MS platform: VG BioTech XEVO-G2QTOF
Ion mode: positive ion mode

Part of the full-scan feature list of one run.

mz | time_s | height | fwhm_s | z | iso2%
293.209 | 660 | 3.5e2 | 3 | - | -
265.253 | 660 | 3.2e2 | 1 | - | -
136.022 | 660 | 3.4e2 | 1 | - | -
102.128 | 660 | 4.9e2 | 6 | - | -
297.243 | 660 | 4.6e2 | 1 | - | -
249.257 | 660 | 3.7e2 | 2 | - | -
381.236 | 660 | 2.9e2 | 3 | - | -
482.397 | 660 | 3.2e2 | 1 | - | -
371.251 | 660 | 3.9e2 | 1 | - | -
124.088 | 661 | 5.1e2 | 1 | - | -
240.159 | 661 | 5.1e2 | 3 | - | -
635.420 | 661 | 3.2e2 | 1 | - | -
181.125 | 661 | 3.8e2 | 0 | - | -
335.198 | 661 | 3.2e2 | 1 | - | -
225.166 | 661 | 4.1e2 | 3 | - | -
268.080 | 661 | 3.9e2 | 2 | - | -
255.231 | 661 | 6.4e2 | 1 | - | -
279.094 | 661 | 3.7e2 | 2 | - | -
438.375 | 661 | 3.0e2 | 2 | - | -
151.097 | 661 | 2.9e2 | 2 | - | -
100.076 | 661 | 3.9e2 | 1 | - | -
459.302 | 661 | 2.9e2 | 1 | - | -
181.118 | 661 | 4.2e2 | 3 | - | -
282.253 | 661 | 4.6e2 | 3 | - | -
207.159 | 661 | 3.5e2 | 1 | - | -
153.126 | 661 | 4.6e2 | 1 | - | -
315.252 | 661 | 4.3e2 | 1 | - | -
236.142 | 662 | 2.9e2 | 2 | - | -
226.179 | 662 | 3.8e2 | 2 | - | -
297.239 | 662 | 3.7e2 | 1 | - | -
185.117 | 662 | 3.3e2 | 1 | - | -
235.137 | 662 | 3.2e2 | 3 | - | -
153.137 | 662 | 4.6e2 | 1 | - | -
237.219 | 662 | 3.3e2 | 2 | - | -
265.254 | 662 | 3.0e2 | 1 | - | -
421.348 | 662 | 3.2e2 | 1 | - | -
356.354 | 662 | 5.3e2 | 2 | - | -
377.327 | 662 | 5.6e2 | 1 | - | -
225.169 | 662 | 4.6e2 | 2 | - | -
563.186 | 662 | 3.8e2 | 1 | - | -
482.398 | 663 | 3.8e2 | 1 | - | -
335.197 | 663 | 3.1e2 | 2 | - | -
240.154 | 663 | 5.1e2 | 1 | - | -
503.331 | 663 | 3.1e2 | 2 | - | -
153.133 | 663 | 6.8e2 | 1 | - | -
207.158 | 663 | 4.0e2 | 3 | - | -
240.159 | 663 | 5.9e2 | 1 | - | -
255.224 | 663 | 4.5e2 | 1 | - | -
315.250 | 663 | 6.2e2 | 1 | - | -
295.229 | 663 | 4.3e2 | 1 | - | -
265.253 | 663 | 3.4e2 | 1 | - | -
611.320 | 663 | 4.2e2 | 1 | - | -
112.015 | 663 | 3.4e2 | 1 | - | -
525.231 | 663 | 3.1e2 | 2 | 1 | -
187.125 | 663 | 3.0e2 | 1 | - | -
377.323 | 663 | 3.7e2 | 1 | - | -
254.154 | 663 | 3.4e2 | 2 | - | -
170.095 | 664 | 4.3e2 | 1 | - | -
315.255 | 664 | 3.8e2 | 4 | - | -
191.959 | 664 | 3.0e2 | 2 | - | -
136.020 | 664 | 3.6e2 | 1 | - | -
615.405 | 664 | 3.5e2 | 3 | - | -
289.136 | 664 | 3.5e2 | 1 | - | -
255.230 | 664 | 4.4e2 | 1 | - | -
225.167 | 664 | 5.4e2 | 2 | - | -
226.181 | 664 | 4.3e2 | 2 | - | -
279.233 | 664 | 5.9e2 | 4 | - | -
240.157 | 664 | 5.6e2 | 2 | - | -
297.246 | 664 | 4.1e2 | 2 | - | -
240.161 | 664 | 5.3e2 | 1 | - | -
236.143 | 664 | 3.2e2 | 2 | - | -
297.240 | 664 | 4.3e2 | 2 | - | -
271.282 | 665 | 6.0e2 | 3 | - | -
284.267 | 665 | 4.2e2 | 1 | - | -
187.124 | 665 | 3.8e2 | 1 | - | -
295.221 | 665 | 3.3e2 | 1 | - | -
100.076 | 665 | 3.9e2 | 2 | - | -
102.073 | 665 | 3.1e2 | 1 | - | -
279.229 | 665 | 5.4e2 | 3 | - | -
611.343 | 665 | 3.0e2 | 1 | - | -
169.086 | 665 | 3.2e2 | 1 | - | -
459.315 | 665 | 2.9e2 | 1 | - | -
142.096 | 665 | 3.5e2 | 2 | - | -
293.212 | 665 | 4.0e2 | 2 | - | -
254.157 | 665 | 3.2e2 | 1 | - | -
268.084 | 665 | 3.6e2 | 1 | - | -
255.232 | 666 | 4.4e2 | 3 | - | -
295.230 | 666 | 3.5e2 | 0 | - | -
659.222 | 666 | 5.5e2 | 0 | 1 | -
1241.530 | 666 | 4.3e2 | 2 | 1 | -
377.222 | 666 | 4.0e2 | 1 | - | -
284.264 | 666 | 3.2e2 | 0 | - | -
289.137 | 666 | 3.1e2 | 2 | - | -
284.296 | 666 | 3.2e2 | 2 | - | -
409.200 | 666 | 2.9e2 | 1 | - | -
659.234 | 666 | 7.6e2 | 1 | - | -
339.254 | 666 | 5.1e2 | 1 | - | -
283.285 | 666 | 3.8e2 | 2 | - | -
284.291 | 666 | 3.1e2 | 2 | - | -
184.982 | 666 | 3.0e2 | 0 | - | -
235.180 | 667 | 4.0e2 | 5 | - | -
892.653 | 667 | 3.4e2 | 2 | 1 | -
914.583 | 667 | 3.2e2 | 1 | - | -
202.178 | 667 | 3.0e2 | 1 | - | -
226.178 | 667 | 4.5e2 | 2 | - | -
659.215 | 667 | 3.6e2 | 2 | - | -
913.592 | 667 | 4.3e2 | 2 | - | -
191.959 | 667 | 3.2e2 | 1 | - | -
112.087 | 667 | 3.0e2 | 2 | - | -
240.159 | 667 | 6.2e2 | 1 | 1 | -
913.571 | 667 | 2.9e2 | 1 | - | -
254.152 | 667 | 4.3e2 | 2 | - | -
869.554 | 667 | 3.3e2 | 4 | - | -
354.339 | 667 | 4.5e2 | 1 | - | -
371.102 | 667 | 3.8e2 | 1 | - | -
142.095 | 667 | 3.8e2 | 1 | - | -
354.411 | 667 | 4.0e2 | 1 | - | -
130.161 | 667 | 3.5e2 | 1 | - | -
153.137 | 668 | 4.8e2 | 5 | - | -
848.634 | 668 | 4.6e2 | 1 | - | -
336.325 | 668 | 4.2e2 | 1 | - | -
825.534 | 668 | 3.1e2 | 1 | - | -
207.158 | 668 | 3.2e2 | 2 | - | -
293.214 | 668 | 3.0e2 | 1 | - | -
825.518 | 668 | 4.9e2 | 1 | - | -
236.142 | 668 | 3.5e2 | 3 | - | -
245.116 | 668 | 3.0e2 | 2 | - | -
236.137 | 668 | 2.9e2 | 1 | - | -
804.599 | 668 | 5.1e2 | 1 | 1 | -
869.567 | 668 | 4.6e2 | 1 | - | -
913.584 | 668 | 3.4e2 | 1 | - | -
142.099 | 668 | 2.9e2 | 1 | - | -
354.334 | 668 | 5.2e2 | 2 | - | -
336.330 | 668 | 3.4e2 | 1 | - | -
181.123 | 668 | 4.9e2 | 1 | - | -
848.623 | 668 | 3.4e2 | 1 | - | -
826.539 | 668 | 3.2e2 | 1 | - | -
293.209 | 669 | 5.0e2 | 2 | - | -
170.096 | 669 | 3.0e2 | 1 | - | -
804.618 | 669 | 3.2e2 | 2 | - | -
760.577 | 669 | 5.1e2 | 3 | 1 | -
825.530 | 669 | 5.3e2 | 2 | - | -
338.349 | 669 | 3.8e2 | 1 | - | -
281.253 | 669 | 3.4e2 | 1 | - | -
142.097 | 669 | 4.3e2 | 5 | - | -
599.403 | 669 | 3.5e2 | 1 | - | -
297.244 | 669 | 2.9e2 | 2 | - | -
737.484 | 669 | 7.0e2 | 2 | - | -
781.502 | 669 | 6.6e2 | 3 | - | -
693.460 | 669 | 5.9e2 | 1 | - | -
207.160 | 669 | 4.5e2 | 1 | - | -
187.125 | 669 | 3.5e2 | 2 | - | -
525.231 | 669 | 3.1e2 | 1 | - | -
694.449 | 669 | 3.3e2 | 0 | - | -
620.250 | 670 | 5.8e2 | 1 | - | -
235.179 | 670 | 3.7e2 | 2 | - | -
620.280 | 670 | 3.4e2 | 1 | - | -
270.278 | 670 | 3.1e2 | 2 | - | -
738.485 | 670 | 3.6e2 | 1 | - | -
207.158 | 670 | 3.6e2 | 1 | - | -
804.614 | 670 | 3.5e2 | 1 | - | -
693.448 | 670 | 6.9e2 | 2 | - | -
282.280 | 670 | 6.6e2 | 1 | - | -
202.181 | 670 | 3.6e2 | 2 | - | -
673.527 | 670 | 3.2e2 | 1 | - | -
354.406 | 670 | 2.9e2 | 1 | - | -
591.259 | 670 | 6.6e2 | 2 | - | -
136.020 | 670 | 3.7e2 | 4 | - | -
694.461 | 670 | 3.7e2 | 1 | - | -
595.289 | 670 | 6.7e2 | 1 | - | -
283.263 | 670 | 6.2e2 | 2 | - | -
100.075 | 670 | 4.8e2 | 3 | - | -
629.511 | 670 | 3.8e2 | 2 | - | -
591.273 | 670 | 3.0e2 | 1 | - | -
716.557 | 670 | 5.1e2 | 2 | - | -
254.154 | 670 | 4.1e2 | 3 | - | -
737.477 | 671 | 7.3e2 | 1 | - | -
184.985 | 671 | 3.5e2 | 5 | - | -
170.095 | 671 | 3.1e2 | 2 | - | -
650.430 | 671 | 4.3e2 | 1 | - | -
760.593 | 671 | 2.9e2 | 1 | 1 | -
226.180 | 671 | 6.9e2 | 3 | - | -
338.344 | 671 | 5.5e2 | 2 | - | -
631.232 | 671 | 3.3e2 | 1 | - | -
717.540 | 671 | 2.9e2 | 1 | - | -
153.139 | 671 | 5.6e2 | 2 | - | -
251.185 | 671 | 3.6e2 | 2 | - | -
267.267 | 671 | 3.1e2 | 3 | - | -
240.158 | 672 | 7.7e2 | 5 | 1 | -
605.410 | 672 | 7.1e2 | 2 | - | -
142.095 | 672 | 4.4e2 | 1 | - | -
256.262 | 672 | 3.5e2 | 2 | - | -
184.983 | 672 | 2.9e2 | 1 | - | -
589.226 | 672 | 3.2e2 | 1 | - | -
335.202 | 672 | 3.4e2 | 1 | - | -
673.528 | 672 | 3.7e2 | 1 | - | -
338.335 | 672 | 3.9e2 | 1 | - | -
606.401 | 672 | 3.3e2 | 2 | - | -
289.143 | 672 | 3.2e2 | 1 | - | -
591.256 | 672 | 3.0e2 | 2 | - | -
235.178 | 672 | 5.0e2 | 2 | - | -
279.093 | 672 | 3.3e2 | 3 | - | -
518.351 | 672 | 3.0e2 | 0 | - | -
499.108 | 672 | 3.1e2 | 1 | - | -
338.348 | 672 | 3.0e2 | 1 | - | -
605.399 | 673 | 7.1e2 | 1 | - | -
562.384 | 673 | 3.1e2 | 2 | - | -
225.167 | 673 | 7.1e2 | 8 | - | -
429.299 | 673 | 3.8e2 | 1 | - | -
354.409 | 673 | 3.1e2 | 3 | - | -
473.323 | 673 | 7.5e2 | 2 | - | -
517.348 | 673 | 7.0e2 | 3 | - | -
501.104 | 673 | 3.7e2 | 2 | - | -
496.418 | 673 | 7.5e2 | 2 | - | -
202.179 | 673 | 4.4e2 | 2 | - | -
279.233 | 673 | 3.4e2 | 0 | - | -
112.086 | 673 | 3.4e2 | 2 | - | -
435.363 | 673 | 3.3e2 | 1 | - | -
649.424 | 673 | 4.8e2 | 1 | - | -
289.138 | 673 | 3.4e2 | 2 | - | -
293.212 | 673 | 3.3e2 | 3 | - | -
349.181 | 673 | 3.3e2 | 0 | - | -
436.399 | 673 | 2.9e2 | 1 | - | -
599.409 | 673 | 5.4e2 | 2 | - | -
270.276 | 673 | 3.9e2 | 0 | - | -
391.336 | 673 | 4.0e2 | 1 | - | -
499.099 | 673 | 3.4e2 | 1 | - | -
181.122 | 673 | 6.7e2 | 3 | 1 | -
385.272 | 673 | 3.4e2 | 2 | - | -
353.208 | 673 | 3.0e2 | 1 | - | -
496.424 | 674 | 5.0e2 | 1 | - | -
479.279 | 674 | 3.1e2 | 2 | - | -
170.093 | 674 | 4.4e2 | 1 | - | -
299.198 | 674 | 4.1e2 | 1 | 2 | -
112.018 | 674 | 3.3e2 | 4 | - | -
480.426 | 674 | 3.3e2 | 2 | - | -
496.410 | 674 | 3.5e2 | 2 | - | -
452.388 | 674 | 3.4e2 | 1 | - | -
142.099 | 674 | 3.2e2 | 1 | - | -
347.314 | 674 | 3.2e2 | 2 | - | -
499.110 | 674 | 3.0e2 | 1 | - | -
200.165 | 674 | 2.9e2 | 2 | - | -
599.417 | 674 | 3.8e2 | 1 | - | -
236.141 | 674 | 3.4e2 | 2 | - | -
295.230 | 674 | 3.0e2 | 1 | - | -
235.179 | 674 | 4.7e2 | 1 | - | -
584.469 | 674 | 3.2e2 | 1 | - | -
149.024 | 674 | 2.9e2 | 1 | - | -
338.337 | 674 | 4.6e2 | 1 | - | -
517.355 | 674 | 3.5e2 | 1 | 1 | -
226.181 | 674 | 3.1e2 | 1 | - | -
153.137 | 675 | 6.4e2 | 3 | - | -
589.254 | 675 | 4.3e2 | 1 | - | -
270.279 | 675 | 3.7e2 | 2 | - | -
240.159 | 675 | 6.9e2 | 3 | - | -
592.262 | 675 | 4.2e2 | 1 | - | -
143.125 | 675 | 2.9e2 | 1 | - | -
289.141 | 675 | 4.9e2 | 1 | - | -
245.115 | 675 | 4.6e2 | 5 | - | -
299.202 | 675 | 4.3e2 | 1 | - | -
136.021 | 675 | 3.6e2 | 1 | - | -
100.075 | 675 | 3.6e2 | 1 | - | -
279.232 | 675 | 2.9e2 | 1 | - | -
226.178 | 675 | 4.7e2 | 2 | - | -
234.966 | 675 | 3.1e2 | 1 | - | -
335.186 | 675 | 2.9e2 | 1 | - | -
207.159 | 675 | 4.3e2 | 5 | - | -
187.127 | 675 | 2.9e2 | 2 | - | -
112.086 | 676 | 3.2e2 | 2 | - | -
391.283 | 676 | 3.0e2 | 1 | - | -
170.093 | 676 | 2.9e2 | 1 | - | -
251.182 | 676 | 3.2e2 | 0 | - | -
289.145 | 676 | 3.7e2 | 1 | - | -
225.169 | 676 | 7.4e2 | 3 | - | -
423.302 | 677 | 4.2e2 | 1 | - | -
226.182 | 677 | 3.7e2 | 2 | - | -
385.350 | 677 | 3.4e2 | 2 | - | -
236.143 | 677 | 4.1e2 | 3 | - | -
279.229 | 677 | 2.9e2 | 2 | - | -
153.138 | 677 | 7.1e2 | 12 | - | -
254.154 | 678 | 5.8e2 | 6 | - | -
423.311 | 678 | 4.5e2 | 2 | - | -
251.188 | 678 | 3.2e2 | 2 | - | -
385.351 | 678 | 3.0e2 | 1 | - | -
289.138 | 678 | 3.4e2 | 3 | - | -
599.411 | 678 | 5.2e2 | 2 | - | -
170.095 | 679 | 3.4e2 | 4 | - | -
235.180 | 679 | 3.6e2 | 3 | - | -
236.144 | 679 | 3.8e2 | 1 | - | -
184.984 | 679 | 3.5e2 | 1 | - | -
181.123 | 679 | 3.3e2 | 3 | - | -
299.201 | 679 | 5.0e2 | 2 | - | -
423.302 | 679 | 3.7e2 | 2 | - | -
233.078 | 679 | 3.2e2 | 1 | - | -
225.165 | 679 | 5.3e2 | 1 | - | -
335.201 | 679 | 3.1e2 | 1 | - | -
158.117 | 680 | 4.1e2 | 3 | - | -
271.273 | 680 | 4.2e2 | 1 | - | -
254.148 | 680 | 3.1e2 | 1 | - | -
339.342 | 680 | 6.6e2 | 1 | - | -
351.188 | 680 | 3.3e2 | 2 | - | -
142.097 | 680 | 3.3e2 | 3 | - | -
187.127 | 680 | 3.2e2 | 2 | - | -
525.222 | 680 | 6.4e2 | 5 | - | -
146.978 | 680 | 5.8e2 | 2 | - | -
136.020 | 680 | 3.6e2 | 2 | - | -
200.165 | 680 | 3.4e2 | 2 | - | -
599.410 | 680 | 3.7e2 | 1 | - | -
422.306 | 680 | 6.6e2 | 2 | - | -
225.168 | 680 | 6.0e2 | 3 | - | -
149.022 | 680 | 4.9e2 | 3 | - | -
226.180 | 680 | 4.6e2 | 2 | - | -
384.348 | 681 | 5.6e2 | 2 | - | -
202.178 | 681 | 4.5e2 | 4 | - | -
102.073 | 681 | 3.1e2 | 1 | - | -
423.302 | 681 | 3.1e2 | 0 | - | -
335.196 | 681 | 5.3e2 | 3 | - | -
349.173 | 681 | 3.7e2 | 1 | - | -
283.263 | 681 | 2.9e2 | 3 | - | -
240.160 | 681 | 8.0e2 | 4 | - | -
245.114 | 681 | 4.0e2 | 1 | - | -
365.170 | 681 | 3.3e2 | 2 | - | -
289.138 | 681 | 3.8e2 | 2 | - | -
367.184 | 681 | 3.6e2 | 1 | - | -
349.178 | 682 | 3.8e2 | 2 | - | -
226.177 | 682 | 3.4e2 | 1 | - | -
281.244 | 682 | 3.1e2 | 1 | - | -
254.147 | 682 | 3.9e2 | 1 | - | -
422.293 | 682 | 3.7e2 | 1 | 1 | -
236.145 | 682 | 3.6e2 | 1 | - | -
234.962 | 682 | 3.5e2 | 2 | - | -
236.141 | 682 | 4.2e2 | 4 | - | -
143.126 | 682 | 3.5e2 | 1 | - | -
254.154 | 682 | 4.8e2 | 2 | - | -
349.184 | 683 | 3.2e2 | 1 | - | -
525.231 | 683 | 3.3e2 | 1 | - | -
158.119 | 684 | 3.1e2 | 1 | - | -
639.292 | 684 | 3.7e2 | 2 | - | -
656.280 | 684 | 3.0e2 | 2 | - | -
639.273 | 684 | 4.6e2 | 2 | 1 | -
655.259 | 684 | 3.6e2 | 0 | - | -
202.181 | 684 | 3.5e2 | 2 | - | -
655.274 | 684 | 7.6e2 | 3 | - | -
1213.569 | 684 | 3.9e2 | 1 | 1 | -
335.197 | 684 | 3.8e2 | 2 | - | -
226.180 | 684 | 4.3e2 | 4 | - | -
651.279 | 684 | 4.3e2 | 3 | - | -
207.159 | 684 | 3.8e2 | 1 | - | -
422.306 | 684 | 4.0e2 | 2 | - | -
647.251 | 684 | 6.1e2 | 2 | 1 | -
639.281 | 685 | 4.1e2 | 1 | - | -
236.961 | 685 | 3.4e2 | 3 | - | -
610.184 | 685 | 3.5e2 | 3 | - | -
207.155 | 685 | 2.9e2 | 1 | - | -
289.138 | 685 | 5.5e2 | 2 | - | -
354.409 | 685 | 3.4e2 | 6 | - | -
136.022 | 685 | 3.3e2 | 4 | - | -
422.310 | 685 | 3.0e2 | 3 | - | -
365.173 | 687 | 3.2e2 | 3 | - | -
234.962 | 687 | 3.1e2 | 2 | - | -
363.156 | 687 | 3.5e2 | 2 | - | -
631.120 | 687 | 3.2e2 | 1 | - | -
170.096 | 687 | 4.1e2 | 1 | - | -
338.352 | 687 | 3.8e2 | 2 | - | -
189.959 | 687 | 3.1e2 | 4 | - | -
645.252 | 687 | 5.9e2 | 1 | - | -
158.114 | 688 | 3.2e2 | 3 | - | -
254.154 | 688 | 4.5e2 | 5 | - | -
240.155 | 688 | 3.5e2 | 1 | - | -
202.182 | 688 | 3.8e2 | 2 | - | -
354.409 | 688 | 2.9e2 | 1 | - | -
100.075 | 688 | 3.1e2 | 1 | - | -
187.126 | 688 | 3.8e2 | 3 | - | -
367.179 | 688 | 3.5e2 | 4 | - | -
512.309 | 688 | 3.5e2 | 1 | - | -
207.158 | 688 | 3.2e2 | 2 | - | -
245.116 | 688 | 6.5e2 | 4 | 1 | -
985.640 | 688 | 6.3e2 | 1 | - | -
512.296 | 688 | 6.5e2 | 1 | - | -
534.320 | 688 | 4.2e2 | 2 | - | -
422.299 | 688 | 2.9e2 | 2 | - | -
236.142 | 689 | 3.8e2 | 4 | - | -
941.592 | 689 | 3.7e2 | 1 | - | -
234.961 | 689 | 3.6e2 | 1 | - | -
279.155 | 689 | 5.0e2 | 1 | - | -
349.181 | 689 | 3.5e2 | 1 | - | -
941.635 | 689 | 6.6e2 | 2 | - | -
525.225 | 689 | 5.4e2 | 5 | - | -
171.147 | 689 | 4.6e2 | 1 | - | -
608.309 | 689 | 3.0e2 | 1 | - | -
351.190 | 689 | 2.9e2 | 5 | - | -
338.346 | 689 | 5.0e2 | 1 | - | -
809.527 | 689 | 2.9e2 | 1 | - | -
279.160 | 689 | 7.6e2 | 4 | - | -
282.299 | 689 | 7.2e2 | 2 | - | -
336.327 | 689 | 5.2e2 | 2 | - | -
523.850 | 689 | 3.3e2 | 3 | 1 | -
898.588 | 690 | 6.2e2 | 1 | - | -
534.818 | 690 | 3.0e2 | 1 | - | -
153.140 | 690 | 4.5e2 | 1 | - | -
